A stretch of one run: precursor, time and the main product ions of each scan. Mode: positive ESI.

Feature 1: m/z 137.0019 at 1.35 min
<masses>93.0504 97.9930 106.9998 109.0086 110.0075 116.0043 117.0009 118.0041 125.0106 126.0144 133.9764 134.9389 134.9780 135.0383</masses>
<heights>6 50 48 14 6 100 11 9 13 7 8 7 7 6</heights>

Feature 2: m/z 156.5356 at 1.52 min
<masses>97.9943 102.1200 106.9987 113.9635 116.0040 116.9768 117.0099 124.9710 125.0111 131.9790 133.9787 137.0024 146.0060 147.0040</masses>
<heights>51 9 54 24 87 13 9 10 16 9 12 41 100 24</heights>

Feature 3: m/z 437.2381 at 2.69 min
<masses>165.0522 199.7875 242.0921 246.0411 309.9460 330.1288 335.8673 340.2036 351.9182 358.9689 368.2177 379.6560 384.1562 437.2370</masses>
<heights>4 4 4 4 6 5 5 4 4 4 6 5 6 100</heights>

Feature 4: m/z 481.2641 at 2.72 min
<masses>160.9761 169.0264 191.0349 241.1104 275.1674 278.2014 339.3413 342.3213 351.1754 382.1535 401.2333 401.4167 477.9001 481.2596</masses>
<heights>10 8 8 12 9 9 9 10 11 10 9 9 9 100</heights>

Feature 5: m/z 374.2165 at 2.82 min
<masses>113.0626 117.0720 131.0986 151.9814 152.0525 153.0186 155.0813 173.0216 177.0636 184.1030 265.1453 313.0262 372.2804 374.2151</masses>
<heights>12 18 11 11 13 11 11 11 16 12 12 12 11 100</heights>

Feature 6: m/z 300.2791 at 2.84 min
<masses>140.1422 209.1526 223.9429 225.1050 235.1639 250.0852 257.2411 258.9237 264.2318 280.0946 280.2795 281.1349 298.1672 300.2762</masses>
<heights>9 6 5 5 6 7 6 5 8 5 5 6 9 100</heights>

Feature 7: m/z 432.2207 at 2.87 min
<masses>106.1413 148.0831 167.0730 178.1192 210.9182 213.0888 315.0294 348.8959 372.9450 388.1449 414.1951 429.2379 430.2014 432.2177</masses>
<heights>6 7 6 6 6 6 6 9 7 6 7 6 10 100</heights>

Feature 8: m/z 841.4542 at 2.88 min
<masses>260.9231 285.0482 365.0462 412.1945 431.2036 432.1024 432.2156 433.2195 434.2108 436.9920 468.3147 532.1810 664.7157 756.4769</masses>
<heights>4 4 5 5 5 4 100 40 10 4 4 5 4 4</heights>

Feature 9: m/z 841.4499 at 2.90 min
<masses>306.0405 370.2358 382.2449 382.4685 420.1694 430.1905 430.2533 430.8025 431.2025 432.2167 433.2230 434.2159 626.9813 675.6757</masses>
<heights>4 6 3 4 3 6 4 4 6 100 20 15 3 4</heights>

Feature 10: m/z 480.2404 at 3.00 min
<masses>175.1090 194.0724 202.1194 251.1209 258.1541 277.1055 289.1722 318.2071 352.2226 358.2192 428.0384 478.2235 478.2597 480.2388</masses>
<heights>9 7 12 12 8 9 9 10 7 8 7 7 10 100</heights>

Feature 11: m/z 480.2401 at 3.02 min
<masses>141.0667 179.0740 202.1180 251.1239 252.1252 269.1660 272.0045 287.1656 384.2430 423.2629 450.2256 478.2284 478.2835 480.2393</masses>
<heights>10 10 26 85 13 10 12 17 14 15 11 36 10 100</heights>

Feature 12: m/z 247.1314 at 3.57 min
<masses>121.1025 137.0607 156.1368 177.0906 191.1056 193.1190 196.1108 205.1222 206.1218 207.1399 219.1371 230.0866 245.0786 247.1300</masses>
<heights>3 5 5 5 28 7 3 16 5 5 3 5 4 100</heights>

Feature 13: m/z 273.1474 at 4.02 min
<masses>133.0613 135.0796 169.1008 177.1262 185.0965 191.1420 197.0286 198.0945 207.2260 213.1616 233.8634 234.9514 271.1270 273.1445</masses>
<heights>7 8 7 12 10 8 7 7 7 8 7 12 8 100</heights>

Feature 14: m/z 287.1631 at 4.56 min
<masses>139.0693 144.1068 175.0988 196.7941 208.0406 220.9310 227.1043 233.9397 237.1072 240.9104 248.0932 248.9561 259.7609 287.1613</masses>
<heights>5 6 6 7 5 8 7 6 6 6 6 7 6 100</heights>

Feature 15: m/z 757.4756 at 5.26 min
<masses>182.0940 184.1140 214.1130 324.0237 326.1805 376.8918 494.2717 508.7440 555.7997 593.8071 603.7914 618.7259 709.7550 757.4672</masses>
<heights>5 5 5 5 5 5 5 5 6 5 5 5 5 100</heights>

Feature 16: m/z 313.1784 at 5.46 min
<masses>197.0619 221.9386 232.9722 259.1257 266.9372 271.2534 276.9144 286.1547 288.9290 290.8979 294.9414 311.1589 311.1858 313.1768</masses>
<heights>3 3 3 3 3 3 4 3 3 3 3 3 5 100</heights>

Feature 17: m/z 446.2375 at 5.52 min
<masses>125.0600 167.0781 180.0423 182.0616 186.0905 187.0638 209.0751 283.0321 296.1870 322.2522 362.3663 418.1927 443.2466 446.2334</masses>
<heights>22 23 23 23 26 22 22 27 22 24 23 21 22 100</heights>

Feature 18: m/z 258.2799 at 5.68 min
<masses>59.0250 121.9590 178.9412 179.9677 184.0843 204.0945 214.9195 217.1438 232.8845 234.9407 238.9681 256.2578 256.3003 258.2786</masses>
<heights>6 5 8 8 6 7 6 6 6 6 6 18 11 100</heights>

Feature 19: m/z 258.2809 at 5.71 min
<masses>66.0016 137.0844 179.9596 180.9864 181.9999 196.0798 200.0799 212.8565 220.0156 224.7885 233.9852 256.2739 256.2994 258.2772</masses>
<heights>9 10 9 13 9 9 10 11 12 9 10 14 12 100</heights>

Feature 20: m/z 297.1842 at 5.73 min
<masses>111.0465 127.1456 151.0409 158.1979 158.9638 219.0310 225.0575 238.9837 257.2431 258.2844 274.1168 295.1803 295.2259 297.1834</masses>
<heights>7 8 7 7 7 7 10 7 10 7 7 7 22 100</heights>

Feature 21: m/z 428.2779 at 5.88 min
<masses>131.0895 157.9801 174.0941 274.0208 284.0847 332.0768 340.9305 343.1722 345.6804 348.9408 384.0660 398.8484 407.2234 428.2766</masses>
<heights>5 6 6 5 5 5 5 6 6 5 5 5 5 100</heights>

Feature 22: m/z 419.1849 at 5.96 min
<masses>109.1022 307.2150 312.8678 333.3729 348.4130 369.4327 411.8635 415.7382 416.3013 417.1741 417.2323 417.2405 417.2596 419.1846</masses>
<heights>11 12 10 12 11 10 12 11 12 12 14 14 22 100</heights>

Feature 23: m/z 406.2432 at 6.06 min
<masses>127.0782 154.0670 178.0669 256.1106 342.1890 343.2053 344.2022 356.2060 357.1996 374.2155 375.2200 376.2068 384.0276 406.2409</masses>
<heights>6 7 13 7 13 10 7 25 9 100 26 8 7 37</heights>

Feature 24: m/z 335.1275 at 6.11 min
<masses>105.0719 139.0791 140.9113 145.1146 180.9654 184.0279 222.1291 242.9106 272.1763 289.2176 291.1501 295.1235 296.2050 335.1247</masses>
<heights>7 8 7 9 7 6 8 7 8 7 7 8 7 100</heights>

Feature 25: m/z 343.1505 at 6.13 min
<masses>100.0776 144.0092 150.0838 156.1403 183.1138 205.0577 210.1017 223.0350 243.0784 245.0965 265.1764 301.1376 302.1420 343.1473</masses>
<heights>3 2 3 3 2 2 2 3 2 2 4 15 5 100</heights>

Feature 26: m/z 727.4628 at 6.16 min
<masses>265.3304 283.2068 343.1452 345.1383 379.0744 388.1651 391.2022 417.2171 439.1339 523.2888 596.7939 601.2170 671.5901 727.4594</masses>
<heights>4 4 11 4 4 4 5 4 4 5 4 5 5 100</heights>

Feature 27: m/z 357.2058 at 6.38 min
<masses>166.0946 171.1290 209.0439 220.9384 244.0626 250.0283 254.2950 277.1569 279.1818 291.2484 319.1697 355.2133 355.2800 357.2042</masses>
<heights>6 6 6 14 6 6 6 8 10 6 6 9 19 100</heights>

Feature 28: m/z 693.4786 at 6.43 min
<masses>155.9525 290.2637 373.2143 375.2481 377.2105 419.1773 419.2396 421.6761 493.2497 494.7803 561.7556 625.2529 691.3536 693.4725</masses>
<heights>11 9 10 13 13 26 12 10 9 11 9 10 14 100</heights>

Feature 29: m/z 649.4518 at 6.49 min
<masses>185.0547 226.9599 235.1006 282.9048 333.2018 341.1524 368.9008 387.8585 444.2430 458.2388 469.9527 474.0996 593.7140 649.4495</masses>
<heights>9 10 8 8 8 10 9 9 8 8 10 9 11 100</heights>

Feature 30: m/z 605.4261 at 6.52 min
<masses>166.1248 173.1313 256.8780 270.9255 279.1910 280.1916 319.1509 341.1541 418.0131 452.1406 470.0775 550.5834 596.8311 605.4241</masses>
<heights>7 9 7 8 100 8 8 7 7 7 7 8 8 57</heights>

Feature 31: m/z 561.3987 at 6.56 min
<masses>161.1351 167.8354 173.0583 262.9881 279.1921 280.1931 285.1390 295.2117 340.1811 450.8387 457.8260 495.5820 525.8181 561.3930</masses>
<heights>9 9 11 9 18 17 10 9 10 14 10 9 12 100</heights>

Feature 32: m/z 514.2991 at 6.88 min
<masses>217.1498 269.1916 300.1950 308.9096 323.1360 324.9345 381.2049 432.0846 432.2180 433.2200 434.2191 505.7365 512.3286 514.2953</masses>
<heights>5 6 3 3 3 4 5 4 100 21 9 4 6 39</heights>

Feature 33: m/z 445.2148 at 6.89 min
<masses>244.1310 271.1426 295.7595 301.1394 331.1203 340.1444 341.1485 342.1560 367.8854 378.2069 397.1494 415.2437 443.3354 445.2160</masses>
<heights>10 9 9 10 13 100 54 10 9 9 11 13 13 15</heights>

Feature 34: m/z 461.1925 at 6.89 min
<masses>54.9183 153.0754 219.0905 233.1125 259.1102 261.1551 324.1923 334.2023 356.1160 357.1221 358.1212 442.1882 458.1886 461.1877</masses>
<heights>7 6 11 6 8 7 7 6 100 25 8 7 8 12</heights>

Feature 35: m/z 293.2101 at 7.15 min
<masses>92.8855 97.0653 158.9649 167.0782 217.0967 226.9523 241.0802 251.1617 265.1065 275.2068 277.2128 291.1560 291.2426 293.2081</masses>
<heights>3 2 3 2 2 4 3 3 3 2 4 4 2 100</heights>

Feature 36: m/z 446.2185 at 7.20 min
<masses>195.1050 299.8042 340.1430 341.1466 342.1531 348.8319 353.6999 354.1455 388.1400 424.3726 443.3334 444.3134 444.6749 446.2148</masses>
<heights>1 1 35 8 2 1 1 1 1 1 1 1 1 100</heights>

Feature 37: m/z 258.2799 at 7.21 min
<masses>77.9585 105.0706 118.0752 140.9200 161.1331 168.0464 179.1431 189.1243 189.1598 197.9678 223.1168 231.9491 256.0792 258.2776</masses>
<heights>6 6 7 6 14 6 14 6 6 6 7 6 6 100</heights>

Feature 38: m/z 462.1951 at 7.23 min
<masses>106.0962 114.9454 162.8627 220.0893 239.0724 352.2013 356.1174 357.1220 358.1184 443.7499 447.2620 460.1924 460.2844 462.1897</masses>
<heights>8 9 10 10 9 11 100 20 15 10 11 10 15 27</heights>

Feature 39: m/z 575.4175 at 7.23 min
<masses>107.0866 251.1463 279.1945 300.1220 329.0694 361.2155 383.2043 429.2585 440.8825 465.9273 501.5681 556.2590 573.3009 575.4117</masses>
<heights>9 12 10 9 8 8 12 9 9 11 11 10 9 100</heights>

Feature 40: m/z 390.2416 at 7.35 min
<masses>110.0668 160.8092 178.0688 254.8089 258.1431 275.8126 279.1879 293.2081 310.1783 343.1982 343.2384 387.2792 388.2622 390.2398</masses>
<heights>4 4 4 4 4 4 10 5 12 4 9 4 4 100</heights>

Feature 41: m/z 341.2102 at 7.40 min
<masses>133.0978 136.0462 193.1004 197.1428 200.1246 265.1677 282.2756 293.2141 301.1329 303.2018 305.3405 323.9621 339.2011 341.2083</masses>
<heights>6 6 6 6 6 6 7 9 7 6 6 8 11 100</heights>

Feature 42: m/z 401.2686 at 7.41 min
<masses>123.0823 123.1110 234.0907 235.0711 273.1348 275.0988 343.2270 357.1902 368.1784 368.7859 386.1824 399.2556 399.3093 401.2658</masses>
<heights>6 6 14 15 6 7 6 6 6 6 7 14 31 100</heights>

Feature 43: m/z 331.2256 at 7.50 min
<masses>131.0825 139.1208 187.1010 190.1551 227.8422 228.0826 245.9093 292.9211 293.1153 294.1385 310.1834 329.2025 329.2430 331.2232</masses>
<heights>9 10 10 9 12 10 11 9 10 9 12 17 26 100</heights>

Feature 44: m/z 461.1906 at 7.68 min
<masses>105.0675 107.0867 158.9620 224.2814 347.2505 356.1220 435.0430 441.3551 443.1786 444.1832 445.1730 446.1761 459.1974 461.1879</masses>
<heights>5 4 5 4 5 9 5 4 80 30 11 10 16 100</heights>

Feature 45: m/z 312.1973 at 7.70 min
<masses>109.1212 137.0842 150.1008 164.1103 181.1556 228.1026 229.1058 230.1017 231.9020 240.0868 260.0535 278.1093 310.1786 312.1990</masses>
<heights>3 3 3 3 3 100 11 8 3 3 3 3 11 6</heights>

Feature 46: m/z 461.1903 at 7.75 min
<masses>180.0370 185.1279 248.2152 296.9651 319.0732 358.1166 369.2490 386.0500 419.2232 424.7182 443.1773 444.1801 459.3142 461.1897</masses>
<heights>5 5 5 5 5 5 5 7 6 6 68 39 5 100</heights>

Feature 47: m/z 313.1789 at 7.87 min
<masses>135.0547 157.0956 203.1747 228.1012 235.9471 242.9846 248.8932 257.1371 268.8988 271.1260 284.1631 295.1982 311.1708 313.1772</masses>
<heights>7 8 8 38 9 7 7 8 8 7 10 8 12 100</heights>

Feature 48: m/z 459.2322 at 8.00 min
<masses>90.9790 344.3640 347.2436 364.6508 375.1469 385.2252 393.1510 399.1981 411.8512 427.1927 428.4466 443.1788 457.3449 459.2282</masses>
<heights>6 6 8 7 8 6 10 6 7 6 6 14 26 100</heights>

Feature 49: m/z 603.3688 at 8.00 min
<masses>147.0508 216.7771 237.1437 249.1160 307.1695 313.1756 314.1787 315.1878 318.1388 331.1920 332.1906 340.1370 540.8157 555.3722</masses>
<heights>6 6 5 7 5 100 26 7 6 11 8 7 7 6</heights>

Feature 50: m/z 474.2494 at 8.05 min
<masses>151.0752 261.1199 279.1520 283.2070 290.9463 292.1086 303.0816 356.1390 391.2498 442.5151 466.4227 469.1735 472.2747 474.2466</masses>
<heights>4 4 5 4 5 5 4 5 4 4 4 6 6 100</heights>

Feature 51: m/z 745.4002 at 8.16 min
<masses>111.0443 164.9651 201.0468 272.0664 288.9260 341.1805 376.2351 384.1923 385.1990 387.2034 402.1998 413.2597 416.7047 445.1909</masses>
<heights>3 4 3 9 3 5 3 100 22 3 11 7 3 4</heights>

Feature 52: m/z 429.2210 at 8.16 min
<masses>157.0158 219.1309 226.9494 232.0802 273.9715 300.1568 321.1495 327.2402 385.1948 389.2092 416.8998 422.0646 427.2535 429.2157</masses>
<heights>7 6 7 10 7 6 7 7 15 6 8 7 11 100</heights>

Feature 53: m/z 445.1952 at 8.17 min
<masses>136.0883 226.9482 283.0291 332.9915 343.1355 352.1195 384.1909 388.2433 396.8992 401.1414 435.8324 443.2090 443.3093 445.1925</masses>
<heights>4 4 4 4 4 5 5 4 4 4 4 5 8 100</heights>

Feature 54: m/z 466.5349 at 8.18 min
<masses>160.0757 207.9782 215.2532 216.0921 237.7570 242.2873 243.2891 262.1013 293.1363 330.0188 353.4316 387.2144 441.3888 466.5355</masses>
<heights>13 11 11 11 11 11 11 12 13 11 16 13 11 100</heights>

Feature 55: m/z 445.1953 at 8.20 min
<masses>157.0806 167.1092 219.1221 265.1034 294.8290 338.1353 339.1346 342.1150 361.0683 366.9695 384.1949 423.1899 443.2011 445.1926</masses>
<heights>6 7 7 6 9 8 9 7 6 7 6 6 9 100</heights>

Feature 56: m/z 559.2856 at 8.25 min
<masses>137.0564 288.9282 339.1366 340.1349 341.1306 349.1447 350.1424 351.1517 413.1782 424.1996 425.2007 428.2086 429.2101 456.2372</masses>
<heights>11 18 100 27 10 12 10 15 14 9 9 37 18 9</heights>

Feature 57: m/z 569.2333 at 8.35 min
<masses>135.0063 187.1677 226.9491 357.1312 400.8989 401.2217 437.1440 454.8082 486.0147 486.8708 504.1982 504.8465 567.3671 569.2294</masses>
<heights>5 5 9 5 5 6 7 5 6 5 5 6 5 100</heights>

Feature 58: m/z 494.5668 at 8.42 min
<masses>147.0389 158.9682 226.9549 251.1972 258.1116 276.8123 288.9215 348.2611 357.2008 360.1691 370.1259 381.2282 396.2668 494.5661</masses>
<heights>6 6 7 6 5 6 15 6 6 6 6 6 6 100</heights>

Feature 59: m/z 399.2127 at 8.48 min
<masses>126.8469 141.9618 193.1089 203.1149 274.0371 282.0151 287.0477 290.1042 303.1986 310.2222 321.2775 365.2401 397.2336 399.2084</masses>
<heights>3 3 3 4 3 4 3 4 3 3 4 3 4 100</heights>

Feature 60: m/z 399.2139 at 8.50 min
<masses>149.0900 150.0888 156.1400 243.0721 399.2116</masses>
<heights>1 1 1 1 100</heights>

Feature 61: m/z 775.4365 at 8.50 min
<masses>105.0695 138.0829 214.1739 231.1229 243.0734 300.1428 331.9787 399.2100 400.2129 401.2063 402.2099 402.8411 504.8364 772.4633</masses>
<heights>2 2 2 2 2 2 2 100 24 14 6 2 2 2</heights>

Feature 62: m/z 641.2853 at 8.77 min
<masses>158.9645 199.1462 288.9189 347.2435 371.2365 373.2756 507.3214 536.2098 537.2113 538.2155 539.2184 638.9716 639.2731 641.2790</masses>
<heights>2 2 3 2 2 2 2 19 11 5 3 2 2 100</heights>

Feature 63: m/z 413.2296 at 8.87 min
<masses>140.9938 141.0836 147.1185 172.1171 267.1360 352.7100 353.2453 370.2904 379.1750 382.2197 410.2493 410.7296 411.2582 413.2265</masses>
<heights>4 3 3 3 3 3 4 3 3 3 4 3 4 100</heights>

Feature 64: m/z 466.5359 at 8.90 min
<masses>186.0339 201.0866 211.1500 229.0733 241.8971 242.2842 393.8682 399.2068 425.9217 427.2659 428.2251 446.1440 460.2404 466.5333</masses>
<heights>8 8 10 7 8 8 8 9 9 9 9 9 9 100</heights>

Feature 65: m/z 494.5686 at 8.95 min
<masses>90.9771 105.0695 121.0966 122.0996 166.8981 197.0732 220.9304 263.2398 288.9211 333.1983 356.9010 437.2085 464.2148 494.5626</masses>
<heights>5 6 5 5 5 5 5 5 15 6 8 5 5 100</heights>

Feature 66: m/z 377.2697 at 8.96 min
<masses>153.0555 228.1340 242.8913 243.0930 274.9836 293.0679 304.9966 309.2100 317.2473 340.2104 358.1203 375.2431 375.3127 377.2675</masses>
<heights>9 10 8 9 10 8 9 10 9 8 9 16 8 100</heights>

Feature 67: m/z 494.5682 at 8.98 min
<masses>93.0698 225.0483 316.2569 342.6970 352.3027 356.9178 359.2403 381.2436 406.2323 456.9623 461.4022 473.3511 492.5675 494.5636</masses>
<heights>4 5 4 4 5 4 5 4 6 5 5 4 6 100</heights>

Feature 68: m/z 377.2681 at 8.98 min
<masses>109.0981 151.0995 189.0921 193.8151 198.9780 267.0515 278.1450 279.2049 293.0751 317.2426 336.0751 345.7842 363.1895 377.2650</masses>
<heights>5 10 6 7 7 6 6 5 6 13 5 7 6 100</heights>

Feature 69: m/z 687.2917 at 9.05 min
<masses>284.1956 314.1402 328.2213 337.1668 382.2979 390.2264 392.2814 507.7613 547.3483 649.3806 653.3326 655.2742 685.4423 687.2880</masses>
<heights>4 4 4 4 4 4 4 3 4 4 4 5 4 100</heights>

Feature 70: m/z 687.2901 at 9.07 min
<masses>197.0370 199.1576 207.7765 217.1290 218.9188 325.1962 368.2341 396.9428 530.1310 640.7715 684.3993 685.0048 685.4485 687.2866</masses>
<heights>3 3 3 3 2 3 3 3 3 3 3 3 3 100</heights>

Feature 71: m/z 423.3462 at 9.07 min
<masses>95.0134 216.9209 227.1311 252.8653 261.9305 278.8457 280.1600 288.9170 318.1571 327.2321 341.2610 344.0910 375.8105 423.3445</masses>
<heights>6 10 5 6 5 5 6 8 5 5 5 6 6 100</heights>

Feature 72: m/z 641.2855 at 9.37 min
<masses>104.8757 236.2370 243.0989 289.7447 527.2377 532.2355 537.2108 550.5134 573.2574 613.7935 639.2863 639.3754 639.4560 641.2813</masses>
<heights>3 3 3 3 3 4 4 3 3 4 7 4 3 100</heights>

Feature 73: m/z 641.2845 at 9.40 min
<masses>216.9212 413.3267 440.8658 474.2168 474.4552 527.3204 549.3098 558.3075 561.7081 622.8013 639.2751 639.3259 639.4012 641.2802</masses>
<heights>2 2 3 2 2 2 2 2 2 3 3 3 3 100</heights>

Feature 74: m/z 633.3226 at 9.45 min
<masses>158.9683 160.0930 207.0881 210.0921 211.0914 226.9544 229.1569 232.1161 262.2527 362.9207 366.2451 430.9182 437.2703 633.3224</masses>
<heights>14 9 8 9 10 13 9 9 11 12 20 11 9 100</heights>

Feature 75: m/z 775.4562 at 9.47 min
<masses>215.1545 226.9532 246.0916 300.1353 322.1974 336.2234 353.2306 366.2383 368.2016 385.2564 398.2112 432.2003 433.2016 775.4533</masses>
<heights>1 1 1 2 1 1 1 5 4 1 1 3 1 100</heights>

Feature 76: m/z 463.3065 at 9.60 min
<masses>165.9967 214.1476 219.0887 235.1372 243.9438 270.3167 301.0708 331.2391 346.6687 382.8418 401.1647 441.2543 455.7241 461.2840</masses>
<heights>88 79 83 100 67 76 97 66 62 72 84 64 62 71</heights>

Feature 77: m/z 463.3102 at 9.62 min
<masses>136.0277 152.0401 161.1298 161.9089 168.9225 240.1629 242.2804 243.1145 253.1625 256.2628 295.3242 310.2921 353.9364 363.1660</masses>
<heights>83 69 66 100 76 71 64 68 69 71 63 78 69 68</heights>

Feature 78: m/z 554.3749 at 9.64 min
<masses>135.0569 196.0992 223.0609 235.1312 294.9415 416.8710 480.5660 490.1248 544.3735 546.1563 551.3713 551.8865 552.3827 554.3695</masses>
<heights>6 5 5 5 6 7 5 6 7 5 8 6 8 100</heights>

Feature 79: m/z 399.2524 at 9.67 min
<masses>97.1026 171.0038 192.0401 202.9533 255.0665 301.1395 302.1437 320.1620 329.2439 369.8000 379.2406 379.3142 397.2948 399.2499</masses>
<heights>5 4 4 6 4 45 16 4 5 5 4 4 5 100</heights>

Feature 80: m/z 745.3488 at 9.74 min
<masses>105.0714 159.1375 226.9555 435.2999 463.3441 468.5254 573.4718 640.2724 641.2749 642.2769 643.2952 696.9847 742.4850 745.3441</masses>
<heights>9 9 10 9 10 13 10 100 54 10 15 11 12 34</heights>

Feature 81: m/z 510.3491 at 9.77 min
<masses>226.9483 229.0186 254.2977 276.1458 321.8772 342.1857 413.2833 439.6547 471.8047 489.7327 499.3582 508.3660 508.5787 510.3424</masses>
<heights>7 5 5 7 6 8 6 6 5 5 7 9 74 100</heights>

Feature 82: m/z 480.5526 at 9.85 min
<masses>144.0857 168.1121 178.9897 265.1367 285.1468 347.0299 365.1808 377.2330 425.2902 460.1089 466.1742 477.3217 478.3258 480.5505</masses>
<heights>12 9 9 9 11 9 9 12 9 9 9 26 31 100</heights>

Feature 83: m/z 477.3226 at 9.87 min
<masses>109.0587 153.0558 228.2690 251.2635 257.1181 274.0871 320.8645 327.2168 406.1763 437.2300 469.8675 474.4763 475.2976 475.4697</masses>
<heights>66 76 60 54 70 63 53 61 59 61 89 56 100 86</heights>

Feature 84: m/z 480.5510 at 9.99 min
<masses>44.9141 116.0469 172.1138 218.0975 343.2122 413.2607 414.2634 439.2115 448.0574 477.3157 477.3900 478.3178 478.5336 480.5486</masses>
<heights>3 3 18 4 4 10 4 3 3 11 5 5 4 100</heights>

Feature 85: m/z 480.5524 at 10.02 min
<masses>70.8896 107.0555 153.0552 172.1148 175.0483 218.1016 256.3002 392.2803 413.2643 414.2751 477.3172 478.3164 478.4557 480.5493</masses>
<heights>7 7 8 34 7 7 12 7 74 15 10 9 11 100</heights>

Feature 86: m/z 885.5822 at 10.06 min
<masses>226.9528 301.1407 302.1446 362.9247 413.2656 414.2683 415.2711 494.5646 495.2993 495.5685 496.3017 496.5702 497.3057 885.5743</masses>
<heights>1 2 2 1 46 11 2 21 100 6 34 3 5 6</heights>

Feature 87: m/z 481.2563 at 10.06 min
<masses>125.1225 172.1173 189.0128 243.2919 301.1439 301.8697 327.8109 346.0655 370.9954 406.1400 413.2639 414.2676 415.2723 439.1326</masses>
<heights>3 4 5 4 4 3 3 3 3 3 100 26 8 3</heights>

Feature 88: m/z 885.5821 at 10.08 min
<masses>158.9627 226.9507 301.1442 413.2671 414.2711 494.5649 495.3003 495.5682 496.3033 497.3044 498.2421 498.8962 499.2463 885.5762</masses>
<heights>5 7 6 37 11 64 100 26 34 9 5 7 5 13</heights>

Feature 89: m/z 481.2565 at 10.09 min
<masses>172.1171 189.0083 301.1464 344.1022 413.2663 414.2708 415.2734 416.2945</masses>
<heights>2 2 2 1 100 37 5 1</heights>

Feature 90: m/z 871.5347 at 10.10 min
<masses>189.0209 226.9547 262.0820 301.1380 302.1469 413.2642 414.2689 415.2692 477.3205 480.5494 481.2552 481.5485 483.2742 803.5392</masses>
<heights>4 2 2 8 3 100 31 8 3 20 14 7 2 7</heights>

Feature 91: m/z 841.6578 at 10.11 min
<masses>188.1080 226.9525 301.1408 369.7734 413.2665 414.2657 451.3751 452.3819 453.3824 456.8384 510.2669 634.8754 654.1468 702.8812</masses>
<heights>7 11 19 7 100 22 48 24 7 7 9 8 7 8</heights>

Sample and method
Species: Cyanobacteria
Mass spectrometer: maXis
Preparation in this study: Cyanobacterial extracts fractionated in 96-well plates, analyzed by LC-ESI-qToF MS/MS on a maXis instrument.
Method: LC-ESI-qToF MS/MS, maXis
Project: Cyanobacteria
Repository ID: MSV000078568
